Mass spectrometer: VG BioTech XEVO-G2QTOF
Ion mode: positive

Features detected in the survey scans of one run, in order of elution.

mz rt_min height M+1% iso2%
326.087 6.61 1.8e2 - -
565.158 6.61 1.8e2 - -
513.213 6.61 1.1e2 - -
295.233 6.61 1.1e2 - -
183.137 6.61 1.1e2 - -
304.574 6.62 2.9e2 - -
303.583 6.62 2.3e2 - -
316.101 6.62 2.1e2 - -
510.179 6.62 1.5e2 - -
568.214 6.63 2.5e2 - -
305.572 6.63 1.6e2 - -
513.197 6.63 1.3e2 - -
312.568 6.63 1.2e2 - -
167.105 6.63 1.1e2 - -
556.254 6.64 3.3e2 - -
199.168 6.67 1.8e2 - -
102.033 6.67 1.7e2 - -
828.378 6.67 1.3e2 72 -
535.238 6.69 2.4e2 - -
153.127 6.69 2.1e2 - -
295.223 6.69 1.8e2 - -
293.208 6.69 1.3e2 - -
503.190 6.69 1.1e2 - -
184.983 6.70 2.3e2 - -
192.140 6.70 1.5e2 - -
129.126 6.70 1.1e2 - -
111.519 6.70 2.1e2 - -
186.956 6.70 1.7e2 - -
139.112 6.70 1.5e2 - -
185.156 6.70 1.1e2 - -
199.983 6.70 1.1e2 - -
190.955 6.71 1.5e2 - -
192.137 6.71 1.5e2 - -
493.198 6.71 2.2e2 - -
195.992 6.72 1.7e2 - -
197.151 6.72 1.5e2 - -
186.981 6.72 1.3e2 - -
171.989 6.72 1.1e2 - -
156.992 6.73 1.1e2 - -
495.202 6.74 3.4e2 44 -
